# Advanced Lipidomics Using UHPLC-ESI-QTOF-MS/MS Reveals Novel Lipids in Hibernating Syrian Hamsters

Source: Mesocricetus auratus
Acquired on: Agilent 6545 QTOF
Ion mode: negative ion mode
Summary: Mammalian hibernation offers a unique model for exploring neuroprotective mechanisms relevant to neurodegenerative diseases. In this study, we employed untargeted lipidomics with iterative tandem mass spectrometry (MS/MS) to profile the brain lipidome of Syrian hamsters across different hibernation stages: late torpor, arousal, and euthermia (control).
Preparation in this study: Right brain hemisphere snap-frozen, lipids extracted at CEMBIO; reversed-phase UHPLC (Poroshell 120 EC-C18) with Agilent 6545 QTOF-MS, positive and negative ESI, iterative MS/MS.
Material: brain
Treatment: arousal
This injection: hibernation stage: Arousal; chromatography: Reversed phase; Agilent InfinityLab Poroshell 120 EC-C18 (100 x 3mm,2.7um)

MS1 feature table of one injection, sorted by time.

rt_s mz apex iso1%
711 713.562 1.2e3 -
711 867.614 9.3e2 -
711 640.587 3.5e3 -
711 904.590 2.7e3 67
711 1129.746 2.3e3 80
711 668.518 1.1e3 -
712 879.621 3.5e3 -
712 610.577 1.7e3 -
712 852.557 1.1e3 -
712 962.651 5.1e3 -
712 918.670 4.6e3 51
712 822.602 4.4e3 58
712 319.230 3.1e3 -
712 599.344 3.0e3 -
712 470.301 2.6e3 -
712 916.626 2.0e3 -
712 944.642 1.8e3 -
712 1104.676 9.7e2 -
712 895.637 9.5e2 -
713 305.214 5.7e3 20
713 1044.654 4.4e3 60
713 830.671 3.0e3 74
713 1152.670 2.1e3 -
713 415.306 1.8e3 -
713 812.535 1.8e3 -
713 340.329 1.5e3 -
713 1126.657 1.5e3 -
713 519.347 1.4e3 -
713 1000.584 5.0e3 52
713 523.330 4.5e3 -
713 582.391 4.2e3 -
713 675.541 4.0e3 54
713 691.552 3.3e3 46
713 856.687 3.2e3 63
713 927.801 3.2e3 58
713 1082.587 2.6e3 -
713 509.352 2.4e3 -
713 839.554 1.9e3 -
713 740.639 1.8e3 -
713 447.270 1.5e3 -
